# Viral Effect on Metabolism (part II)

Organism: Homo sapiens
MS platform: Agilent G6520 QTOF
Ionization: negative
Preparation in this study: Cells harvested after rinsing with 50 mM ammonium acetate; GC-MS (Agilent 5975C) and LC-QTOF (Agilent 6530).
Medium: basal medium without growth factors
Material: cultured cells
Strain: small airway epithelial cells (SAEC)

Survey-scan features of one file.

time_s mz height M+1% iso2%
1025 132.999 9.1e2 - -
1025 278.155 8.7e2 - -
1025 451.307 8.2e2 - -
1026 175.162 1.1e3 - -
1026 445.290 9.3e2 - -
1026 286.910 8.9e2 - -
1026 565.326 8.3e2 - -
1027 461.289 1.6e3 - -
1028 156.948 1.4e3 - -
1028 188.939 8.5e2 - -
1029 391.251 1.3e3 - -
1030 489.284 1.1e3 - -
1030 241.219 8.1e2 - -
1031 365.232 1.4e3 - -
1031 400.006 9.0e2 - -
1031 780.022 8.5e2 - -
1031 176.931 7.8e2 - -
1033 583.344 1.4e3 - -
1033 591.336 1.3e3 - -
1033 233.925 8.3e2 - -
1034 330.989 8.3e2 - -
1035 275.106 1.2e3 - -
1035 487.280 1.1e3 - -
1035 318.149 9.7e2 - -
1035 280.987 9.2e2 - -
1035 272.884 8.2e2 - -
1036 285.046 1.7e3 - -
1037 489.293 1.2e3 - -
1038 431.270 8.7e2 - -
1038 592.332 8.1e2 - -
1038 253.071 7.6e2 - -
1039 475.300 1.2e3 - -
1039 418.250 9.6e2 - -
1039 196.996 9.4e2 - -
1040 297.201 1.0e3 - -
1040 908.054 7.9e2 - -
1042 202.054 1.0e3 - -
1042 419.274 9.6e2 - -
1042 460.311 8.2e2 - -
1042 351.096 7.9e2 - -
1043 304.169 1.1e3 - -
1043 445.292 1.0e3 - -
1043 337.236 8.2e2 - -
1044 624.406 1.2e3 - -
1044 198.955 1.2e3 - -
1044 409.281 1.0e3 - -
1045 432.263 1.4e3 - -
1045 365.231 1.3e3 - -
1045 132.997 1.2e3 - -
1046 391.251 1.4e3 - -
1046 365.234 1.4e3 - -
1046 477.330 1.1e3 - -
1046 263.037 9.8e2 - -
1046 404.232 9.6e2 - -
1046 490.300 8.9e2 - -
1047 583.343 1.3e3 - -
1047 406.249 9.4e2 - -
1048 235.181 1.2e3 - -
1050 474.288 8.9e2 - -
1051 234.921 7.7e2 - -
1052 329.028 1.0e3 - -
1052 114.927 7.7e2 - -
1053 304.171 9.4e2 - -
1053 233.923 9.0e2 - -
1054 451.309 8.4e2 - -
1054 230.992 8.2e2 - -
1054 515.284 8.1e2 - -
1055 232.178 8.5e2 - -
1055 538.328 8.0e2 - -
1056 600.380 7.7e2 - -
1057 220.064 9.6e2 - -
1057 487.283 9.1e2 - -
1057 263.041 7.9e2 - -
1058 418.254 8.7e2 - -
1058 430.249 7.6e2 - -
1059 477.330 9.1e2 - -
1059 261.128 7.7e2 - -
1060 489.287 1.4e3 - -
1060 235.109 7.6e2 - -
1061 116.072 8.1e2 - -
1061 181.001 8.1e2 - -
1062 461.290 1.7e3 42 -
1062 310.901 1.0e3 - -
1062 445.290 9.2e2 - -
1062 281.247 7.6e2 - -
1064 210.919 1.1e3 - -
1064 196.994 9.0e2 - -
1064 474.285 8.5e2 - -
1064 188.941 8.4e2 - -
1064 460.310 7.8e2 - -
1065 609.352 1.5e3 - -
1065 186.995 1.1e3 - -
1066 312.977 1.5e3 - -
1067 278.152 9.3e2 - -
1068 475.300 1.1e3 - -
1068 419.269 9.5e2 - -
1068 291.212 8.6e2 - -
1068 180.997 7.9e2 - -
1069 241.217 9.6e2 - -
1069 134.972 8.9e2 - -
1069 286.911 8.8e2 - -
1070 318.147 7.6e2 - -
1071 415.279 8.2e2 - -
1072 365.229 1.6e3 - -
1072 391.247 1.3e3 - -
1072 186.987 9.2e2 - -
1072 445.286 7.6e2 - -
1073 419.273 1.1e3 - -
1073 152.045 9.6e2 - -
1073 205.052 8.5e2 - -
1073 375.182 7.5e2 - -
1074 199.041 1.3e3 - -
1074 417.096 1.3e3 - -
1074 565.321 9.9e2 - -
1074 431.113 9.6e2 - -
1074 431.275 9.5e2 - -
1074 291.217 8.0e2 - -
1075 489.280 1.1e3 - -
1075 451.311 8.0e2 - -
1075 280.983 7.5e2 - -
1076 179.028 1.7e3 - -
1076 213.001 1.4e3 - -
1076 199.044 1.3e3 - -
1076 300.015 1.1e3 - -
1076 253.218 9.7e2 - -
1076 477.328 9.2e2 - -
1077 343.016 1.7e3 - -
1077 679.957 7.6e2 - -
1078 294.993 1.6e3 - -
1078 463.290 1.4e3 41 -
1078 214.996 1.1e3 - -
1079 234.992 9.4e2 - -
1079 85.030 7.9e2 - -
1080 147.030 1.5e3 - -
1080 253.216 8.6e2 - -
1082 477.333 1.0e3 - -
1084 204.913 1.2e3 - -
1085 247.053 1.7e3 - -
1085 129.091 8.7e2 - -
1085 188.940 8.2e2 - -
1086 199.170 9.1e2 - -
1086 499.275 7.7e2 - -
1086 406.250 7.7e2 - -
1087 391.252 1.5e3 - -
1087 235.181 1.0e3 - -
1087 321.197 8.5e2 - -
1088 404.232 9.8e2 - -
1088 460.302 8.7e2 - -
1088 436.286 7.9e2 - -
1088 415.280 7.8e2 - -
1089 186.993 1.4e3 - -
1090 445.289 8.9e2 - -
1091 288.958 1.3e3 - -
1091 96.969 8.9e2 - -
1091 1062.011 8.5e2 - -
1091 392.957 7.9e2 - -
1092 226.941 1.4e3 - -
1092 195.033 7.7e2 - -
1092 180.998 7.6e2 - -
1093 286.910 1.2e3 - -
1093 228.950 1.1e3 - -
1095 414.250 9.5e2 - -
1095 475.303 9.5e2 - -
1095 297.198 9.1e2 - -
1096 450.311 1.4e3 - -
1096 286.914 8.5e2 - -
1096 234.921 7.8e2 - -
1096 337.234 7.7e2 - -
1097 208.935 1.1e3 - -
1097 583.338 1.0e3 - -
1097 196.991 8.4e2 - -
1098 460.312 8.4e2 - -
1098 445.284 7.9e2 - -
1098 259.921 7.6e2 - -
1099 276.222 1.6e3 - -
1099 624.406 1.0e3 - -
1099 451.311 9.9e2 - -
1100 415.281 8.9e2 - -
1100 430.249 8.4e2 - -
1101 365.231 1.7e3 - -
1101 489.285 1.4e3 - -
1101 186.986 1.0e3 - -
1103 198.957 1.0e3 - -
1103 329.028 8.8e2 - -
1103 275.015 8.0e2 - -
1104 583.346 1.2e3 - -
1104 347.212 1.2e3 - -
1104 436.286 8.2e2 - -
1105 477.328 1.1e3 - -
1105 234.925 1.0e3 - -
1105 253.072 8.5e2 - -
1105 134.972 8.1e2 - -
1106 285.047 1.6e3 - -
1106 490.306 9.1e2 - -
1106 418.253 8.7e2 - -
1107 583.338 1.3e3 - -
1107 409.279 1.1e3 - -
1107 625.399 9.6e2 - -
1107 755.456 8.7e2 - -
1107 257.922 8.6e2 - -
1108 198.955 1.1e3 - -
1108 253.216 8.8e2 - -
1108 592.331 8.7e2 47 -
1109 591.335 1.4e3 - -
1110 389.267 9.1e2 - -
1111 432.264 1.2e3 - -
1111 359.197 9.2e2 - -
1112 210.920 1.2e3 - -
1112 487.280 9.7e2 - -
1114 210.917 1.2e3 - -
1115 233.925 1.2e3 - -
1115 115.076 1.0e3 - -
1115 1034.991 8.5e2 - -
1115 192.070 8.3e2 - -
1115 330.990 7.9e2 - -
1117 463.286 1.4e3 - -
1117 235.181 1.1e3 - -
1117 188.939 1.1e3 - -
1117 451.305 7.9e2 - -
1117 352.856 7.7e2 - -
1117 406.246 7.6e2 - -
1118 463.293 1.6e3 - -
1118 432.268 1.3e3 - -
1119 448.271 1.3e3 - -
1119 409.277 1.1e3 - -
1120 414.251 9.6e2 - -
1121 198.958 9.7e2 - -
1122 186.987 1.1e3 - -
1122 297.201 8.8e2 - -
1122 137.937 8.0e2 - -
1123 489.285 1.2e3 - -
1123 337.234 9.6e2 - -
1123 78.960 9.1e2 - -
1123 417.270 7.9e2 - -
1125 166.975 1.4e3 - -
1125 188.941 9.5e2 - -
1125 301.235 7.9e2 - -
1127 503.999 1.0e3 - -
1127 158.925 7.8e2 - -
1128 463.022 1.7e3 - -
1128 198.955 1.2e3 - -
1129 134.970 1.1e3 - -
1129 346.054 9.6e2 - -
1129 359.200 8.7e2 - -
1129 592.332 8.1e2 55 -
1130 234.922 1.3e3 - -
1130 232.177 8.6e2 - -
1130 478.993 8.2e2 - -
1130 436.056 8.0e2 - -
1132 209.068 1.2e3 - -
1132 304.170 1.1e3 - -
1134 489.277 1.2e3 - -
1134 263.037 8.1e2 - -
1134 392.241 7.8e2 - -
1135 583.342 1.1e3 - -
1135 565.322 9.5e2 - -
1135 460.300 8.5e2 - -
1136 286.913 1.2e3 - -
1136 475.300 1.1e3 - -
1136 325.020 9.3e2 - -
1136 474.282 8.9e2 - -
1136 417.270 7.7e2 - -
1137 257.925 1.2e3 - -
1138 461.289 1.5e3 - -
1138 347.213 1.1e3 - -
1139 609.349 1.2e3 54 -
1139 487.281 1.1e3 - -
1139 297.201 9.7e2 - -
1139 192.070 9.4e2 - -
1139 186.985 9.2e2 - -
1139 116.999 9.1e2 - -
1139 429.262 9.1e2 - -
1140 477.335 1.2e3 - -
1140 415.280 9.3e2 - -
1140 176.982 7.6e2 - -
1140 260.916 7.5e2 - -
1141 312.984 8.1e2 - -
1141 460.312 8.0e2 - -
1141 462.289 7.9e2 - -
1141 214.916 7.8e2 - -
1141 515.278 7.6e2 - -
1142 197.036 1.5e3 - -
1142 409.277 1.2e3 - -
1142 232.179 8.7e2 - -
1142 130.992 7.7e2 - -
1143 208.935 1.1e3 - -
1144 432.270 1.1e3 - -
1145 463.288 1.5e3 - -
1146 365.234 1.6e3 - -
1146 624.407 1.0e3 - -
1147 583.350 1.3e3 - -
1147 281.250 8.4e2 - -
1148 204.913 1.3e3 - -
1148 275.104 7.8e2 - -
1149 432.265 1.2e3 - -
1149 487.278 1.1e3 - -
1149 490.306 8.5e2 - -
1149 271.084 8.3e2 - -
1149 418.253 7.9e2 - -
1149 755.463 7.7e2 65 -
1150 461.285 1.5e3 - -
1151 209.071 8.6e2 - -
1151 325.017 7.7e2 - -
1152 132.996 9.9e2 - -
1152 908.053 8.2e2 - -
1152 375.180 7.8e2 - -
1153 291.215 1.2e3 - -
1153 431.271 8.4e2 - -
1154 286.911 1.3e3 - -
1154 235.180 1.1e3 - -
1154 288.911 8.8e2 - -
1154 499.269 8.2e2 - -
1155 489.279 1.3e3 - -
1157 423.277 1.6e3 - -
1157 448.270 1.2e3 - -
1157 406.246 8.7e2 - -
1158 417.270 7.8e2 - -
1159 174.059 1.6e3 - -
1159 419.274 1.2e3 - -
1159 451.312 7.8e2 - -
1159 430.245 7.6e2 - -
1161 209.068 1.1e3 - -
1161 418.251 8.9e2 - -
1161 271.082 8.5e2 - -
1162 202.054 1.0e3 - -
1162 565.324 7.9e2 - -
1163 445.288 1.1e3 - -
1164 291.099 9.1e2 - -
1164 358.879 7.5e2 - -
1166 209.068 1.4e3 - -
1166 376.943 9.4e2 - -
1167 210.921 1.5e3 - -
1167 389.266 8.0e2 - -
1167 527.997 7.6e2 - -
1168 391.250 1.4e3 - -
1168 312.986 1.0e3 - -
1168 304.171 9.3e2 - -
1168 241.216 8.1e2 - -
1169 192.068 1.0e3 - -
1169 261.129 8.9e2 - -
1169 436.279 8.7e2 - -
1169 263.039 8.2e2 - -
1170 347.213 1.1e3 - -
1170 275.105 8.9e2 - -
1170 527.991 8.3e2 - -
1170 132.999 7.7e2 - -
1171 325.017 1.0e3 - -
1172 365.236 1.4e3 - -
1172 114.926 9.4e2 - -
1174 463.295 1.5e3 - -
1175 433.536 1.2e3 - -
1175 396.864 1.2e3 - -
1175 422.532 1.1e3 - -
1175 487.285 9.1e2 - -
1175 301.237 8.1e2 - -
1176 477.329 1.2e3 - -
1176 852.083 7.9e2 - -
1176 460.307 7.7e2 - -
1177 337.897 8.5e2 - -
1177 406.247 7.7e2 - -
1178 831.099 1.2e3 - -
1178 665.040 1.1e3 - -
1178 832.092 8.0e2 - -
1179 332.011 1.0e3 - -
1180 198.954 1.4e3 - -
1181 255.023 8.6e2 - -
1182 423.272 1.6e3 - -
1182 134.047 1.1e3 - -
1182 798.086 1.0e3 - -
1182 414.253 9.1e2 - -
1182 474.287 7.9e2 - -
1182 263.034 7.6e2 - -
1184 365.234 1.5e3 - -
1184 565.324 1.0e3 - -
1184 474.278 8.8e2 - -
1184 281.248 8.1e2 - -
1184 758.067 7.7e2 - -
1185 335.900 8.5e2 - -
1187 415.280 8.8e2 - -
1187 431.276 8.3e2 - -
1187 445.285 8.3e2 - -
1187 263.039 8.2e2 - -
1188 204.915 1.0e3 - -
1188 176.979 8.0e2 - -
1188 293.889 7.6e2 - -
1189 766.084 1.1e3 - -
1189 301.234 9.1e2 - -
1190 605.998 8.9e2 - -
1190 625.395 8.7e2 - -
1190 337.230 8.4e2 - -
1190 168.964 7.5e2 - -
1191 463.289 1.4e3 - -
1191 325.020 8.7e2 - -
1192 257.922 1.1e3 - -
1193 382.543 9.6e2 - -
1193 253.069 9.4e2 - -
1193 117.000 8.4e2 - -
1194 517.275 7.6e2 - -
1195 304.166 9.1e2 - -
1196 202.054 9.2e2 - -
